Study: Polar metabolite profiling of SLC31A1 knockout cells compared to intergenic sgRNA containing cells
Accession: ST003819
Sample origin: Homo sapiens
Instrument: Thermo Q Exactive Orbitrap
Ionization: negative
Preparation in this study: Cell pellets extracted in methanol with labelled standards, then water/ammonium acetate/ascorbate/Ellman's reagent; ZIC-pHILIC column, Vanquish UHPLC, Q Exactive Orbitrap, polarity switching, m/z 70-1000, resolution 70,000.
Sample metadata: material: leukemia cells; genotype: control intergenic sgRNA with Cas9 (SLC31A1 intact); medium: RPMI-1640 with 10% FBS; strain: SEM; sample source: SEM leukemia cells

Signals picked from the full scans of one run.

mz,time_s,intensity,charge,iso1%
215.033,523,2.4e5,-,-
371.062,523,2.2e5,-,-
283.046,523,1.8e5,-,-
434.062,523,1.8e5,-,-
138.020,524,2.0e6,1,9
199.025,524,2.0e6,1,11
220.046,524,1.3e6,-,-
264.072,524,1.1e6,-,-
397.964,524,4.4e5,-,-
275.013,524,3.7e5,-,-
157.014,524,3.7e5,-,-
211.025,524,2.9e5,-,-
285.073,524,2.7e5,-,-
437.058,524,2.2e5,-,-
345.083,524,2.1e5,-,-
313.056,524,2.0e5,-,-
226.036,524,2.0e5,-,-
197.808,525,8.8e5,-,-
170.046,525,8.4e5,-,-
195.811,525,6.5e5,-,-
124.040,525,5.2e5,-,-
199.805,525,4.9e5,-,-
182.046,525,4.7e5,-,-
140.035,525,4.4e5,-,-
168.984,525,3.7e5,-,-
143.035,525,2.5e5,-,-
563.047,527,4.8e5,-,-
156.030,527,2.0e5,-,-
201.041,528,2.3e6,1,14
87.009,528,8.5e5,-,-
407.064,528,6.1e5,-,-
312.053,528,5.2e5,-,-
429.089,528,4.9e5,-,-
423.078,528,3.5e5,-,-
431.064,528,3.3e5,-,-
233.055,528,2.7e5,-,-
139.994,528,1.7e5,-,-
155.035,529,7.3e5,-,-
213.040,529,5.2e5,-,-
364.069,529,5.1e5,-,-
